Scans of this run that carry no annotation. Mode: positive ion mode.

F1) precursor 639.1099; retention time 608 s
| m/z | rel. int. |
|---|---|
| 87.050 | 9 |
| 99.086 | 13 |
| 108.091 | 19 |
| 115.081 | 10 |
| 117.096 | 22 |
| 137.112 | 7 |
| 157.127 | 8 |
| 175.136 | 16 |
| 186.128 | 7 |
| 233.178 | 12 |
| 313.202 | 11 |
| 347.208 | 11 |
| 361.221 | 9 |
| 389.253 | 18 |
| 405.245 | 8 |
| 419.262 | 10 |
| 447.295 | 21 |
| 448.299 | 8 |
| 453.293 | 8 |
| 505.336 | 15 |
| 563.378 | 14 |
| 621.419 | 10 |
| 635.414 | 7 |
| 635.668 | 17 |
| 635.921 | 12 |
| 637.182 | 8 |
| 637.433 | 12 |
| 639.102 | 999 |

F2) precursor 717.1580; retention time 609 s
| m/z | rel. int. |
|---|---|
| 87.050 | 7 |
| 99.085 | 8 |
| 108.091 | 7 |
| 115.079 | 9 |
| 117.095 | 15 |
| 133.090 | 6 |
| 157.126 | 11 |
| 175.136 | 14 |
| 177.116 | 7 |
| 367.229 | 6 |
| 381.242 | 6 |
| 389.248 | 8 |
| 391.232 | 6 |
| 395.252 | 6 |
| 405.248 | 6 |
| 417.269 | 7 |
| 446.287 | 9 |
| 468.302 | 7 |
| 477.301 | 6 |
| 482.315 | 7 |
| 505.337 | 6 |
| 593.387 | 6 |
| 621.416 | 6 |
| 637.411 | 5 |
| 668.115 | 6 |
| 702.470 | 6 |
| 715.465 | 8 |
| 717.151 | 999 |

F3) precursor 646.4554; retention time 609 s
| m/z | rel. int. |
|---|---|
| 117.096 | 617 |
| 133.089 | 377 |
| 157.127 | 314 |
| 175.137 | 370 |
| 186.128 | 317 |
| 347.206 | 343 |
| 351.227 | 338 |
| 359.225 | 432 |
| 380.250 | 555 |
| 388.248 | 510 |
| 389.252 | 999 |
| 405.250 | 292 |
| 409.268 | 421 |
| 417.265 | 711 |
| 438.291 | 587 |
| 438.795 | 338 |
| 446.287 | 813 |
| 446.790 | 365 |
| 447.294 | 708 |
| 463.290 | 371 |
| 467.314 | 437 |
| 475.309 | 587 |
| 475.811 | 406 |
| 496.334 | 369 |
| 504.332 | 522 |
| 505.335 | 519 |
| 533.352 | 427 |
| 563.377 | 454 |

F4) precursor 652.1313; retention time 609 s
| m/z | rel. int. |
|---|---|
| 117.095 | 356 |
| 175.136 | 386 |
| 233.178 | 237 |
| 313.201 | 206 |
| 371.245 | 237 |
| 380.248 | 284 |
| 388.250 | 271 |
| 389.256 | 468 |
| 405.250 | 292 |
| 417.269 | 284 |
| 446.283 | 194 |
| 447.296 | 697 |
| 463.286 | 217 |
| 467.312 | 253 |
| 475.310 | 274 |
| 504.330 | 193 |
| 505.334 | 410 |
| 563.378 | 437 |
| 621.421 | 362 |
| 637.411 | 328 |
| 648.431 | 428 |
| 648.764 | 999 |
| 649.105 | 876 |
| 649.431 | 681 |
| 649.775 | 226 |

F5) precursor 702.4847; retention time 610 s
| m/z | rel. int. |
|---|---|
| 87.049 | 9 |
| 108.091 | 9 |
| 115.078 | 7 |
| 117.095 | 22 |
| 133.089 | 8 |
| 157.127 | 13 |
| 175.138 | 18 |
| 233.178 | 8 |
| 359.227 | 7 |
| 395.256 | 8 |
| 405.247 | 8 |
| 417.266 | 8 |
| 419.263 | 7 |
| 438.290 | 8 |
| 446.287 | 7 |
| 447.297 | 7 |
| 463.293 | 8 |
| 475.309 | 9 |
| 477.309 | 8 |
| 653.436 | 12 |
| 667.431 | 7 |
| 683.463 | 8 |
| 699.475 | 17 |
| 699.728 | 15 |
| 699.976 | 13 |
| 700.219 | 10 |
| 700.466 | 11 |
| 702.475 | 999 |

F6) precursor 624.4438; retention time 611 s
| m/z | rel. int. |
|---|---|
| 87.048 | 73 |
| 99.085 | 78 |
| 108.091 | 89 |
| 115.080 | 72 |
| 117.095 | 146 |
| 137.110 | 68 |
| 157.126 | 103 |
| 166.131 | 59 |
| 175.137 | 108 |
| 233.178 | 38 |
| 303.180 | 36 |
| 313.201 | 45 |
| 331.214 | 45 |
| 361.221 | 61 |
| 371.243 | 52 |
| 389.252 | 96 |
| 433.279 | 48 |
| 447.295 | 94 |
| 448.304 | 48 |
| 477.307 | 49 |
| 477.996 | 70 |
| 491.327 | 48 |
| 505.339 | 93 |
| 540.007 | 109 |
| 563.377 | 101 |
| 621.415 | 130 |
| 622.031 | 999 |
| 622.421 | 46 |

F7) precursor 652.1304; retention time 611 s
| m/z | rel. int. |
|---|---|
| 117.096 | 254 |
| 331.211 | 105 |
| 388.248 | 171 |
| 389.250 | 217 |
| 405.248 | 116 |
| 409.274 | 115 |
| 438.286 | 128 |
| 447.296 | 243 |
| 475.311 | 104 |
| 505.332 | 264 |
| 562.370 | 104 |
| 563.376 | 148 |
| 579.380 | 99 |
| 621.414 | 136 |
| 637.419 | 101 |
| 648.434 | 545 |
| 648.767 | 999 |
| 649.102 | 790 |
| 649.433 | 467 |
| 649.680 | 268 |
| 649.772 | 178 |
| 649.929 | 165 |
| 650.176 | 139 |
| 650.427 | 124 |

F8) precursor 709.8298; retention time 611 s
| m/z | rel. int. |
|---|---|
| 115.080 | 223 |
| 117.096 | 418 |
| 133.091 | 233 |
| 157.127 | 218 |
| 175.137 | 300 |
| 177.116 | 229 |
| 380.246 | 221 |
| 389.254 | 272 |
| 425.265 | 236 |
| 447.292 | 262 |
| 454.287 | 209 |
| 467.313 | 247 |
| 483.306 | 240 |
| 505.333 | 209 |
| 512.326 | 235 |
| 541.351 | 267 |
| 621.421 | 208 |
| 653.442 | 999 |
| 653.775 | 979 |
| 654.111 | 486 |
| 654.447 | 263 |
| 687.463 | 218 |
| 687.798 | 334 |
| 688.137 | 237 |
| 706.800 | 201 |
| 707.136 | 220 |
| 707.468 | 459 |
| 707.802 | 240 |

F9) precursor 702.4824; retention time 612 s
| m/z | rel. int. |
|---|---|
| 87.049 | 6 |
| 99.085 | 8 |
| 115.079 | 7 |
| 117.096 | 13 |
| 133.090 | 7 |
| 157.127 | 11 |
| 175.136 | 10 |
| 233.178 | 9 |
| 389.255 | 11 |
| 419.264 | 5 |
| 447.295 | 11 |
| 460.300 | 6 |
| 505.339 | 6 |
| 519.334 | 6 |
| 563.375 | 7 |
| 621.423 | 6 |
| 679.461 | 8 |
| 699.477 | 10 |
| 699.728 | 11 |
| 699.977 | 7 |
| 700.472 | 6 |
| 702.476 | 999 |

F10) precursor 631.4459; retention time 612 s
| m/z | rel. int. |
|---|---|
| 117.095 | 618 |
| 157.109 | 374 |
| 175.137 | 489 |
| 351.225 | 318 |
| 361.223 | 393 |
| 366.233 | 582 |
| 380.249 | 478 |
| 389.254 | 593 |
| 395.256 | 817 |
| 395.759 | 312 |
| 409.271 | 574 |
| 419.263 | 676 |
| 424.274 | 999 |
| 431.280 | 321 |
| 438.293 | 506 |
| 438.792 | 325 |
| 447.296 | 687 |
| 453.297 | 604 |
| 453.796 | 354 |
| 467.312 | 340 |
| 477.305 | 333 |
| 482.315 | 423 |
| 482.820 | 305 |
| 496.333 | 332 |
| 505.337 | 428 |
| 511.337 | 386 |
| 525.353 | 271 |
| 535.345 | 390 |

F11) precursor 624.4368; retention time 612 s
| m/z | rel. int. |
|---|---|
| 99.086 | 133 |
| 108.090 | 66 |
| 115.080 | 73 |
| 117.096 | 109 |
| 137.111 | 64 |
| 157.126 | 73 |
| 166.133 | 66 |
| 175.137 | 136 |
| 186.127 | 42 |
| 233.177 | 71 |
| 331.215 | 49 |
| 371.245 | 54 |
| 389.253 | 149 |
| 419.266 | 42 |
| 431.283 | 47 |
| 433.278 | 60 |
| 447.296 | 100 |
| 505.336 | 72 |
| 540.011 | 125 |
| 549.364 | 44 |
| 563.378 | 89 |
| 607.403 | 48 |
| 621.423 | 137 |
| 622.031 | 999 |
| 622.423 | 57 |

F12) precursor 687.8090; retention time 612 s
| m/z | rel. int. |
|---|---|
| 87.049 | 12 |
| 99.085 | 12 |
| 108.090 | 10 |
| 115.080 | 7 |
| 117.095 | 19 |
| 157.126 | 10 |
| 175.137 | 22 |
| 233.178 | 12 |
| 361.219 | 9 |
| 391.239 | 9 |
| 419.264 | 10 |
| 424.274 | 10 |
| 447.293 | 14 |
| 453.293 | 10 |
| 505.340 | 7 |
| 563.374 | 9 |
| 621.421 | 8 |
| 651.428 | 8 |
| 668.127 | 8 |
| 671.695 | 12 |
| 679.461 | 9 |
| 684.470 | 12 |
| 684.720 | 13 |
| 684.965 | 29 |
| 685.214 | 30 |
| 685.469 | 32 |
| 685.720 | 12 |
| 687.801 | 999 |

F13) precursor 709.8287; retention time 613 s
| m/z | rel. int. |
|---|---|
| 99.086 | 330 |
| 117.096 | 562 |
| 133.089 | 489 |
| 175.137 | 572 |
| 186.128 | 325 |
| 363.202 | 340 |
| 380.251 | 327 |
| 389.251 | 493 |
| 396.245 | 345 |
| 403.253 | 316 |
| 409.270 | 433 |
| 425.263 | 444 |
| 447.296 | 721 |
| 454.288 | 683 |
| 454.785 | 325 |
| 483.305 | 468 |
| 512.328 | 559 |
| 541.354 | 468 |
| 570.372 | 358 |
| 621.424 | 353 |
| 653.442 | 632 |
| 653.779 | 584 |
| 654.113 | 314 |
| 654.448 | 328 |
| 687.465 | 831 |
| 687.800 | 999 |
| 688.136 | 821 |
| 707.466 | 656 |

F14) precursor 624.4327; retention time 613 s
| m/z | rel. int. |
|---|---|
| 87.050 | 6 |
| 99.085 | 6 |
| 108.092 | 12 |
| 115.080 | 6 |
| 117.095 | 22 |
| 157.127 | 6 |
| 175.136 | 12 |
| 233.177 | 8 |
| 313.202 | 7 |
| 331.213 | 8 |
| 371.244 | 5 |
| 375.237 | 7 |
| 389.257 | 10 |
| 431.279 | 6 |
| 433.279 | 8 |
| 447.296 | 12 |
| 448.295 | 6 |
| 477.992 | 6 |
| 489.324 | 6 |
| 505.335 | 9 |
| 540.008 | 13 |
| 549.361 | 8 |
| 558.014 | 7 |
| 563.377 | 11 |
| 607.406 | 6 |
| 621.419 | 14 |
| 622.030 | 125 |
| 624.426 | 999 |

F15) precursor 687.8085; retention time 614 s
| m/z | rel. int. |
|---|---|
| 87.048 | 8 |
| 99.082 | 5 |
| 108.089 | 9 |
| 117.095 | 17 |
| 157.126 | 9 |
| 166.133 | 5 |
| 175.138 | 10 |
| 233.178 | 7 |
| 333.187 | 7 |
| 389.254 | 12 |
| 409.271 | 6 |
| 424.272 | 7 |
| 433.276 | 6 |
| 439.279 | 7 |
| 447.294 | 8 |
| 449.276 | 5 |
| 505.338 | 8 |
| 540.357 | 5 |
| 563.382 | 6 |
| 621.418 | 8 |
| 679.461 | 9 |
| 684.718 | 11 |
| 684.970 | 17 |
| 685.113 | 5 |
| 685.216 | 18 |
| 685.465 | 19 |
| 685.720 | 10 |
| 687.800 | 999 |

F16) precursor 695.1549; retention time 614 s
| m/z | rel. int. |
|---|---|
| 117.096 | 856 |
| 133.089 | 449 |
| 151.091 | 531 |
| 157.126 | 430 |
| 175.137 | 516 |
| 377.218 | 581 |
| 380.249 | 481 |
| 389.253 | 613 |
| 403.254 | 658 |
| 409.270 | 586 |
| 432.274 | 999 |
| 432.778 | 423 |
| 438.287 | 470 |
| 438.789 | 416 |
| 447.294 | 955 |
| 461.295 | 779 |
| 490.314 | 789 |
| 490.816 | 450 |
| 496.330 | 428 |
| 505.335 | 561 |
| 519.335 | 718 |
| 563.380 | 490 |
| 638.767 | 802 |
| 639.098 | 995 |
| 639.441 | 657 |
| 679.460 | 469 |
| 692.797 | 718 |
| 693.457 | 689 |

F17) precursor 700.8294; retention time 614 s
| m/z | rel. int. |
|---|---|
| 87.049 | 66 |
| 99.084 | 77 |
| 115.079 | 79 |
| 117.095 | 139 |
| 133.091 | 68 |
| 157.125 | 68 |
| 175.136 | 132 |
| 233.177 | 84 |
| 371.245 | 72 |
| 377.219 | 72 |
| 380.254 | 72 |
| 389.254 | 127 |
| 438.290 | 71 |
| 447.296 | 157 |
| 490.321 | 82 |
| 491.327 | 66 |
| 505.334 | 134 |
| 519.339 | 79 |
| 563.380 | 137 |
| 621.420 | 92 |
| 679.467 | 104 |
| 696.792 | 95 |
| 697.131 | 481 |
| 697.466 | 999 |
| 697.802 | 688 |
| 698.138 | 283 |
| 698.474 | 176 |
| 698.805 | 68 |

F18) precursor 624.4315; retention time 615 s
| m/z | rel. int. |
|---|---|
| 117.095 | 10 |
| 157.125 | 5 |
| 175.139 | 7 |
| 375.235 | 5 |
| 389.254 | 11 |
| 431.282 | 5 |
| 433.280 | 5 |
| 447.295 | 12 |
| 460.310 | 5 |
| 477.993 | 5 |
| 491.316 | 5 |
| 505.338 | 10 |
| 540.012 | 6 |
| 563.381 | 10 |
| 621.419 | 13 |
| 622.029 | 71 |
| 622.426 | 5 |
| 624.426 | 999 |

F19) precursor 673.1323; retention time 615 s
| m/z | rel. int. |
|---|---|
| 87.049 | 18 |
| 99.085 | 11 |
| 108.091 | 14 |
| 115.078 | 16 |
| 117.096 | 25 |
| 137.111 | 12 |
| 157.126 | 16 |
| 175.136 | 16 |
| 186.128 | 8 |
| 233.177 | 9 |
| 347.206 | 9 |
| 361.226 | 8 |
| 371.245 | 10 |
| 389.254 | 17 |
| 405.249 | 12 |
| 409.265 | 8 |
| 419.265 | 9 |
| 438.288 | 9 |
| 447.297 | 18 |
| 449.272 | 10 |
| 505.337 | 19 |
| 563.378 | 10 |
| 621.422 | 13 |
| 653.776 | 8 |
| 654.119 | 8 |
| 671.443 | 80 |
| 673.124 | 999 |

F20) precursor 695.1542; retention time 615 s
| m/z | rel. int. |
|---|---|
| 117.096 | 791 |
| 133.090 | 469 |
| 175.138 | 608 |
| 374.232 | 422 |
| 377.218 | 474 |
| 380.247 | 391 |
| 389.253 | 804 |
| 403.254 | 717 |
| 409.271 | 432 |
| 432.277 | 578 |
| 432.778 | 435 |
| 435.258 | 399 |
| 447.294 | 783 |
| 461.295 | 813 |
| 490.315 | 677 |
| 505.336 | 495 |
| 519.337 | 382 |
| 548.360 | 458 |
| 563.381 | 413 |
| 577.375 | 366 |
| 621.419 | 384 |
| 638.765 | 379 |
| 639.100 | 487 |
| 672.792 | 999 |
| 673.121 | 757 |
| 673.454 | 535 |
| 679.460 | 500 |
| 693.458 | 568 |

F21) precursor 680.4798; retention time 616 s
| m/z | rel. int. |
|---|---|
| 117.096 | 836 |
| 175.136 | 555 |
| 351.228 | 364 |
| 380.248 | 456 |
| 381.239 | 424 |
| 389.254 | 681 |
| 391.234 | 601 |
| 409.269 | 632 |
| 410.260 | 917 |
| 424.276 | 363 |
| 431.284 | 581 |
| 438.286 | 559 |
| 439.283 | 719 |
| 439.782 | 436 |
| 447.294 | 928 |
| 467.307 | 386 |
| 468.304 | 999 |
| 468.804 | 378 |
| 497.325 | 599 |
| 505.340 | 569 |
| 526.346 | 428 |
| 563.375 | 378 |
| 621.425 | 404 |
| 624.090 | 519 |
| 624.424 | 486 |
| 677.448 | 620 |
| 678.115 | 391 |
| 678.449 | 694 |

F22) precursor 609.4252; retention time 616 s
| m/z | rel. int. |
|---|---|
| 87.048 | 352 |
| 99.086 | 218 |
| 108.091 | 493 |
| 115.080 | 226 |
| 117.095 | 999 |
| 137.111 | 269 |
| 157.127 | 327 |
| 166.133 | 421 |
| 175.138 | 424 |
| 233.178 | 331 |
| 313.202 | 280 |
| 331.207 | 269 |
| 371.245 | 230 |
| 375.235 | 203 |
| 380.247 | 213 |
| 389.252 | 694 |
| 433.275 | 318 |
| 438.289 | 264 |
| 447.293 | 669 |
| 467.317 | 216 |
| 491.320 | 262 |
| 496.333 | 266 |
| 505.333 | 713 |
| 549.364 | 270 |
| 563.378 | 590 |
| 607.406 | 214 |

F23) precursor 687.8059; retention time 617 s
| m/z | rel. int. |
|---|---|
| 99.085 | 6 |
| 115.079 | 5 |
| 117.095 | 11 |
| 157.127 | 7 |
| 175.137 | 9 |
| 381.239 | 6 |
| 389.255 | 9 |
| 409.269 | 7 |
| 410.260 | 7 |
| 438.290 | 6 |
| 439.282 | 6 |
| 447.295 | 15 |
| 467.311 | 7 |
| 468.301 | 6 |
| 497.323 | 7 |
| 505.335 | 11 |
| 526.341 | 6 |
| 563.377 | 7 |
| 621.420 | 8 |
| 679.459 | 6 |
| 681.440 | 6 |
| 684.966 | 8 |
| 685.213 | 8 |
| 685.470 | 8 |
| 687.799 | 999 |

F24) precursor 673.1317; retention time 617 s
| m/z | rel. int. |
|---|---|
| 99.085 | 6 |
| 108.092 | 8 |
| 115.081 | 6 |
| 117.096 | 15 |
| 157.127 | 8 |
| 175.138 | 10 |
| 233.179 | 8 |
| 371.244 | 7 |
| 389.254 | 13 |
| 391.233 | 5 |
| 405.250 | 6 |
| 409.272 | 6 |
| 417.264 | 6 |
| 446.284 | 5 |
| 447.296 | 14 |
| 475.309 | 6 |
| 496.333 | 6 |
| 504.333 | 5 |
| 505.335 | 7 |
| 533.851 | 6 |
| 563.378 | 12 |
| 621.419 | 10 |
| 671.441 | 21 |
| 673.124 | 999 |

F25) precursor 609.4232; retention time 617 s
| m/z | rel. int. |
|---|---|
| 87.050 | 9 |
| 99.085 | 5 |
| 108.091 | 8 |
| 115.080 | 6 |
| 117.096 | 12 |
| 157.126 | 9 |
| 175.137 | 11 |
| 233.178 | 7 |
| 331.215 | 7 |
| 389.252 | 14 |
| 409.269 | 7 |
| 438.290 | 6 |
| 447.295 | 17 |
| 505.339 | 14 |
| 563.378 | 7 |
| 609.415 | 999 |

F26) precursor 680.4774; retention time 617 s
| m/z | rel. int. |
|---|---|
| 117.095 | 999 |
| 175.137 | 477 |
| 380.250 | 622 |
| 381.241 | 681 |
| 389.254 | 856 |
| 391.234 | 424 |
| 409.268 | 532 |
| 410.259 | 642 |
| 438.292 | 589 |
| 439.283 | 910 |
| 447.294 | 701 |
| 467.309 | 587 |
| 467.811 | 383 |
| 468.305 | 756 |
| 496.334 | 368 |
| 497.325 | 868 |
| 497.826 | 410 |
| 505.339 | 626 |
| 507.316 | 366 |
| 526.343 | 496 |
| 555.361 | 461 |
| 563.380 | 401 |
| 621.419 | 434 |
| 624.089 | 352 |
| 624.422 | 371 |
| 658.112 | 390 |
| 658.451 | 492 |
| 678.457 | 525 |

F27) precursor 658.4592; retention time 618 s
| m/z | rel. int. |
|---|---|
| 87.049 | 651 |
| 99.085 | 435 |
| 108.091 | 662 |
| 115.080 | 613 |
| 117.095 | 999 |
| 137.111 | 349 |
| 157.126 | 476 |
| 175.138 | 645 |
| 186.126 | 402 |
| 233.179 | 573 |
| 361.220 | 395 |
| 389.253 | 771 |
| 405.248 | 439 |
| 409.271 | 290 |
| 419.269 | 387 |
| 433.280 | 286 |
| 447.296 | 886 |
| 505.336 | 620 |
| 535.349 | 314 |
| 563.383 | 524 |
| 593.396 | 289 |
| 621.416 | 435 |
| 651.429 | 287 |
| 656.432 | 488 |
| 656.679 | 618 |
| 656.944 | 496 |

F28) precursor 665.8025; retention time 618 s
| m/z | rel. int. |
|---|---|
| 117.095 | 395 |
| 175.138 | 269 |
| 359.225 | 185 |
| 380.249 | 269 |
| 388.245 | 291 |
| 389.254 | 384 |
| 395.256 | 191 |
| 405.248 | 215 |
| 409.270 | 237 |
| 417.266 | 392 |
| 424.272 | 175 |
| 438.289 | 259 |
| 446.285 | 293 |
| 447.292 | 415 |
| 453.293 | 170 |
| 463.286 | 199 |
| 467.310 | 204 |
| 475.309 | 365 |
| 482.319 | 165 |
| 496.331 | 199 |
| 504.329 | 268 |
| 505.336 | 281 |
| 521.334 | 169 |
| 533.353 | 178 |
| 662.946 | 658 |
| 663.197 | 999 |
| 663.446 | 947 |
| 663.699 | 391 |

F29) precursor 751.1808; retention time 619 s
| m/z | rel. int. |
|---|---|
| 99.084 | 6 |
| 108.091 | 6 |
| 115.079 | 6 |
| 117.094 | 14 |
| 157.127 | 8 |
| 175.138 | 11 |
| 233.179 | 8 |
| 389.247 | 7 |
| 446.287 | 7 |
| 447.291 | 13 |
| 461.293 | 6 |
| 491.327 | 6 |
| 505.333 | 9 |
| 563.373 | 7 |
| 672.787 | 8 |
| 673.120 | 10 |
| 673.454 | 8 |
| 679.454 | 6 |
| 696.796 | 6 |
| 697.138 | 6 |
| 702.478 | 6 |
| 708.219 | 7 |
| 736.165 | 10 |
| 736.498 | 6 |
| 737.507 | 6 |
| 747.500 | 9 |
| 749.510 | 9 |
| 751.173 | 999 |

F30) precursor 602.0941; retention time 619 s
| m/z | rel. int. |
|---|---|
| 117.095 | 605 |
| 157.108 | 235 |
| 175.136 | 548 |
| 186.129 | 373 |
| 233.179 | 272 |
| 313.201 | 553 |
| 331.211 | 254 |
| 351.226 | 449 |
| 371.242 | 429 |
| 380.248 | 705 |
| 380.750 | 384 |
| 389.254 | 938 |
| 409.271 | 923 |
| 409.773 | 658 |
| 429.285 | 296 |
| 438.290 | 985 |
| 438.793 | 420 |
| 447.296 | 999 |
| 448.299 | 275 |
| 467.310 | 906 |
| 467.812 | 377 |
| 487.325 | 275 |
| 496.336 | 433 |
| 496.831 | 348 |
| 505.338 | 565 |
| 506.341 | 249 |
| 525.355 | 249 |
| 563.378 | 290 |

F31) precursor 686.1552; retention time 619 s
| m/z | rel. int. |
|---|---|
| 117.096 | 117 |
| 157.127 | 112 |
| 175.139 | 116 |
| 331.213 | 96 |
| 381.245 | 99 |
| 410.261 | 101 |
| 439.279 | 124 |
| 447.292 | 182 |
| 449.280 | 98 |
| 468.305 | 134 |
| 505.337 | 185 |
| 563.384 | 156 |
| 621.424 | 147 |
| 623.396 | 97 |
| 679.457 | 157 |
| 682.454 | 704 |
| 682.704 | 134 |
| 682.790 | 999 |
| 683.126 | 859 |
| 683.461 | 385 |
| 683.789 | 99 |

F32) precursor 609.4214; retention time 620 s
| m/z | rel. int. |
|---|---|
| 117.095 | 9 |
| 389.254 | 12 |
| 409.270 | 6 |
| 447.295 | 14 |
| 467.313 | 6 |
| 505.336 | 13 |
| 563.380 | 10 |
| 609.415 | 999 |

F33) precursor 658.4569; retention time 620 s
| m/z | rel. int. |
|---|---|
| 87.049 | 6 |
| 99.086 | 7 |
| 108.090 | 8 |
| 117.095 | 12 |
| 157.126 | 8 |
| 175.136 | 9 |
| 233.177 | 6 |
| 331.213 | 5 |
| 361.220 | 7 |
| 389.253 | 10 |
| 395.253 | 6 |
| 419.264 | 7 |
| 424.274 | 5 |
| 438.291 | 7 |
| 447.295 | 13 |
| 505.334 | 9 |
| 511.340 | 6 |
| 563.379 | 11 |
| 621.421 | 10 |
| 651.429 | 5 |
| 658.448 | 999 |

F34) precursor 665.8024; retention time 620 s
| m/z | rel. int. |
|---|---|
| 115.081 | 215 |
| 117.095 | 356 |
| 175.138 | 229 |
| 313.202 | 209 |
| 347.208 | 310 |
| 351.226 | 215 |
| 359.224 | 289 |
| 380.250 | 356 |
| 388.247 | 297 |
| 389.253 | 483 |
| 405.247 | 262 |
| 409.272 | 402 |
| 417.266 | 467 |
| 438.291 | 320 |
| 446.287 | 418 |
| 447.295 | 528 |
| 467.313 | 352 |
| 475.310 | 463 |
| 475.809 | 272 |
| 496.836 | 207 |
| 504.328 | 461 |
| 505.335 | 433 |
| 621.420 | 290 |
| 662.950 | 686 |
| 663.201 | 999 |
| 663.449 | 953 |
| 663.702 | 428 |
| 663.948 | 274 |

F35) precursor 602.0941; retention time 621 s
| m/z | rel. int. |
|---|---|
| 117.096 | 360 |
| 157.108 | 322 |
| 175.137 | 320 |
| 186.127 | 184 |
| 233.179 | 223 |
| 313.204 | 298 |
| 322.208 | 219 |
| 331.212 | 280 |
| 342.221 | 245 |
| 351.227 | 445 |
| 371.244 | 360 |
| 380.250 | 601 |
| 380.752 | 323 |
| 389.254 | 858 |
| 390.254 | 237 |
| 409.270 | 716 |
| 409.771 | 333 |
| 429.284 | 182 |
| 438.292 | 855 |
| 438.790 | 328 |
| 447.295 | 999 |
| 467.312 | 556 |
| 467.812 | 233 |
| 496.332 | 424 |
| 496.833 | 219 |
| 505.337 | 428 |
| 525.353 | 346 |
| 563.380 | 245 |

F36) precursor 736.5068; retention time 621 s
| m/z | rel. int. |
|---|---|
| 115.080 | 8 |
| 117.096 | 11 |
| 175.137 | 10 |
| 389.257 | 6 |
| 395.248 | 6 |
| 512.333 | 5 |
| 679.453 | 7 |
| 682.461 | 5 |
| 721.492 | 8 |
| 732.820 | 7 |
| 732.992 | 9 |
| 733.240 | 8 |
| 736.497 | 999 |

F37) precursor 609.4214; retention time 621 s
| m/z | rel. int. |
|---|---|
| 389.254 | 10 |
| 438.295 | 6 |
| 447.294 | 11 |
| 505.336 | 10 |
| 563.376 | 11 |
| 609.414 | 999 |

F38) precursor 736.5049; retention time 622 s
| m/z | rel. int. |
|---|---|
| 115.080 | 6 |
| 117.094 | 9 |
| 157.126 | 5 |
| 367.225 | 7 |
| 374.225 | 5 |
| 389.252 | 5 |
| 425.265 | 6 |
| 447.297 | 7 |
| 454.290 | 5 |
| 468.304 | 7 |
| 505.335 | 6 |
| 563.378 | 9 |
| 721.481 | 5 |
| 721.823 | 7 |
| 732.747 | 7 |
| 732.991 | 7 |
| 733.500 | 7 |
| 736.496 | 999 |

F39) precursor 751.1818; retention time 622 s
| m/z | rel. int. |
|---|---|
| 99.085 | 6 |
| 115.079 | 8 |
| 117.095 | 7 |
| 133.090 | 7 |
| 175.136 | 9 |
| 389.250 | 8 |
| 409.270 | 11 |
| 438.791 | 8 |
| 447.286 | 12 |
| 476.297 | 7 |
| 496.332 | 6 |
| 505.329 | 12 |
| 534.341 | 7 |
| 563.375 | 9 |
| 592.382 | 6 |
| 621.406 | 7 |
| 622.423 | 7 |
| 673.128 | 7 |
| 679.463 | 10 |
| 721.485 | 8 |
| 721.820 | 7 |
| 722.150 | 6 |
| 736.163 | 12 |
| 736.492 | 11 |
| 736.833 | 6 |
| 737.499 | 12 |
| 749.520 | 7 |
| 751.172 | 999 |

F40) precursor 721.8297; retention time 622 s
| m/z | rel. int. |
|---|---|
| 99.086 | 6 |
| 115.081 | 6 |
| 117.095 | 11 |
| 133.090 | 6 |
| 157.127 | 7 |
| 175.137 | 6 |
| 366.230 | 5 |
| 395.254 | 5 |
| 417.262 | 5 |
| 447.295 | 9 |
| 467.309 | 6 |
| 475.311 | 5 |
| 490.312 | 6 |
| 505.332 | 7 |
| 533.357 | 6 |
| 621.423 | 6 |
| 637.411 | 5 |
| 667.431 | 6 |
| 672.789 | 7 |
| 673.456 | 5 |
| 679.459 | 6 |
| 695.461 | 5 |
| 718.159 | 6 |
| 718.967 | 8 |
| 719.218 | 9 |
| 719.468 | 12 |
| 719.716 | 6 |
| 721.821 | 999 |

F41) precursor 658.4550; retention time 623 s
| m/z | rel. int. |
|---|---|
| 117.095 | 7 |
| 389.253 | 9 |
| 409.268 | 6 |
| 424.274 | 9 |
| 447.292 | 9 |
| 453.295 | 7 |
| 482.318 | 6 |
| 505.335 | 9 |
| 563.378 | 7 |
| 621.417 | 7 |
| 651.429 | 6 |
| 658.447 | 999 |

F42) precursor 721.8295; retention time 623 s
| m/z | rel. int. |
|---|---|
| 99.085 | 8 |
| 108.091 | 6 |
| 115.079 | 7 |
| 117.096 | 9 |
| 133.090 | 6 |
| 157.126 | 6 |
| 175.137 | 9 |
| 389.252 | 8 |
| 409.271 | 7 |
| 432.269 | 6 |
| 447.295 | 8 |
| 496.331 | 6 |
| 719.220 | 8 |
| 719.469 | 9 |
| 721.821 | 999 |

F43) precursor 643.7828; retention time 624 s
| m/z | rel. int. |
|---|---|
| 87.048 | 345 |
| 99.085 | 414 |
| 108.090 | 410 |
| 115.080 | 427 |
| 117.096 | 841 |
| 157.124 | 366 |
| 166.133 | 478 |
| 175.137 | 461 |
| 233.179 | 472 |
| 313.201 | 277 |
| 361.221 | 284 |
| 375.237 | 424 |
| 389.252 | 490 |
| 409.271 | 298 |
| 433.276 | 317 |
| 438.290 | 275 |
| 447.293 | 685 |
| 477.306 | 308 |
| 491.313 | 259 |
| 505.336 | 573 |
| 563.377 | 494 |
| 564.381 | 328 |
| 621.421 | 494 |
| 640.932 | 829 |
| 641.183 | 999 |
| 641.438 | 892 |
| 641.690 | 441 |
| 641.929 | 381 |

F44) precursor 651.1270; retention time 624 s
| m/z | rel. int. |
|---|---|
| 117.095 | 429 |
| 175.135 | 247 |
| 337.215 | 248 |
| 351.224 | 255 |
| 361.224 | 315 |
| 366.234 | 469 |
| 380.250 | 463 |
| 389.254 | 479 |
| 395.256 | 629 |
| 395.756 | 379 |
| 409.269 | 378 |
| 419.262 | 481 |
| 424.273 | 665 |
| 433.282 | 265 |
| 438.290 | 420 |
| 447.294 | 506 |
| 453.297 | 683 |
| 453.796 | 329 |
| 467.311 | 344 |
| 477.305 | 370 |
| 482.317 | 514 |
| 482.819 | 320 |
| 496.329 | 341 |
| 505.333 | 384 |
| 511.339 | 373 |
| 569.374 | 260 |
| 621.421 | 317 |
| 649.425 | 999 |

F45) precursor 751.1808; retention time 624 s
| m/z | rel. int. |
|---|---|
| 87.049 | 8 |
| 115.080 | 7 |
| 117.095 | 7 |
| 175.136 | 10 |
| 349.188 | 7 |
| 351.229 | 8 |
| 380.244 | 8 |
| 389.242 | 11 |
| 409.271 | 12 |
| 418.258 | 10 |
| 447.291 | 17 |
| 467.310 | 9 |
| 476.297 | 11 |
| 505.325 | 19 |
| 563.367 | 21 |
| 621.415 | 13 |
| 679.461 | 16 |
| 692.126 | 7 |
| 707.145 | 10 |
| 710.726 | 9 |
| 721.487 | 21 |
| 721.822 | 19 |
| 722.158 | 11 |
| 736.162 | 22 |
| 736.500 | 29 |
| 737.506 | 9 |
| 747.500 | 7 |
| 751.172 | 999 |

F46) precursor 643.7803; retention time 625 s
| m/z | rel. int. |
|---|---|
| 87.048 | 8 |
| 108.091 | 7 |
| 115.080 | 7 |
| 117.096 | 10 |
| 157.128 | 6 |
| 175.136 | 7 |
| 331.211 | 7 |
| 371.243 | 6 |
| 373.243 | 6 |
| 375.237 | 7 |
| 389.255 | 14 |
| 402.264 | 9 |
| 431.279 | 8 |
| 433.278 | 9 |
| 447.298 | 10 |
| 489.326 | 7 |
| 491.325 | 8 |
| 505.342 | 12 |
| 549.362 | 7 |
| 563.379 | 10 |
| 607.405 | 7 |
| 621.421 | 12 |
| 640.938 | 17 |
| 641.184 | 23 |
| 641.436 | 17 |
| 641.690 | 9 |
| 641.932 | 8 |
| 643.773 | 999 |

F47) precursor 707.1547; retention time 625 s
| m/z | rel. int. |
|---|---|
| 99.086 | 7 |
| 117.095 | 15 |
| 157.126 | 10 |
| 175.136 | 12 |
| 233.180 | 8 |
| 391.235 | 7 |
| 395.246 | 6 |
| 410.257 | 5 |
| 419.265 | 6 |
| 438.292 | 6 |
| 447.293 | 8 |
| 453.303 | 5 |
| 467.306 | 6 |
| 477.305 | 6 |
| 497.325 | 7 |
| 505.338 | 7 |
| 526.343 | 6 |
| 563.378 | 8 |
| 621.421 | 8 |
| 658.454 | 5 |
| 658.783 | 5 |
| 679.471 | 5 |
| 687.471 | 6 |
| 687.803 | 9 |
| 704.146 | 6 |
| 704.458 | 6 |
| 705.497 | 9 |
| 707.147 | 999 |

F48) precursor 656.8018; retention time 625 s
| m/z | rel. int. |
|---|---|
| 99.084 | 424 |
| 117.096 | 556 |
| 175.137 | 414 |
| 375.238 | 392 |
| 380.245 | 616 |
| 389.255 | 701 |
| 409.266 | 506 |
| 419.263 | 484 |
| 424.277 | 427 |
| 438.290 | 464 |
| 447.295 | 901 |
| 453.299 | 554 |
| 453.801 | 464 |
| 467.309 | 416 |
| 482.319 | 435 |
| 505.338 | 446 |
| 511.335 | 369 |
| 563.378 | 659 |
| 593.389 | 426 |
| 621.420 | 793 |
| 653.189 | 497 |
| 653.434 | 999 |
| 653.681 | 754 |
| 653.776 | 395 |
| 653.934 | 503 |

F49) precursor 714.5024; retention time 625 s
| m/z | rel. int. |
|---|---|
| 117.096 | 283 |
| 133.090 | 206 |
| 175.138 | 213 |
| 389.251 | 288 |
| 403.253 | 350 |
| 410.263 | 232 |
| 432.274 | 369 |
| 439.281 | 249 |
| 447.295 | 335 |
| 460.303 | 209 |
| 461.294 | 402 |
| 467.310 | 239 |
| 490.315 | 293 |
| 505.335 | 205 |
| 519.333 | 292 |
| 548.357 | 257 |
| 658.116 | 932 |
| 658.451 | 999 |
| 658.783 | 619 |
| 659.112 | 268 |
| 692.143 | 313 |
| 692.471 | 396 |
| 692.809 | 221 |
| 710.982 | 494 |
| 711.229 | 358 |
| 711.479 | 246 |
| 712.139 | 256 |
| 712.477 | 315 |

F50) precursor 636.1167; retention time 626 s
| m/z | rel. int. |
|---|---|
| 117.096 | 651 |
| 351.228 | 305 |
| 371.242 | 351 |
| 373.238 | 573 |
| 375.238 | 569 |
| 380.248 | 612 |
| 389.254 | 635 |
| 402.262 | 740 |
| 402.762 | 399 |
| 409.270 | 532 |
| 409.772 | 342 |
| 431.282 | 999 |
| 431.782 | 419 |
| 433.279 | 671 |
| 438.292 | 596 |
| 447.296 | 713 |
| 460.306 | 653 |
| 460.807 | 332 |
| 467.312 | 400 |
| 467.810 | 338 |
| 489.327 | 501 |
| 489.824 | 372 |
| 505.337 | 402 |
| 518.343 | 311 |
| 518.850 | 290 |
| 547.365 | 374 |
| 549.362 | 362 |
| 563.379 | 374 |

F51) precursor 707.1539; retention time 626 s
| m/z | rel. int. |
|---|---|
| 87.050 | 6 |
| 117.095 | 10 |
| 175.137 | 8 |
| 381.241 | 5 |
| 389.255 | 7 |
| 409.270 | 6 |
| 410.263 | 6 |
| 439.281 | 5 |
| 447.295 | 5 |
| 497.320 | 6 |
| 505.337 | 7 |
| 526.847 | 5 |
| 563.377 | 6 |
| 679.459 | 5 |
| 707.148 | 999 |

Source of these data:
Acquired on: impact
Run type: pooled QC
Method: LC-MS C18 positive ESI, maXis Impact
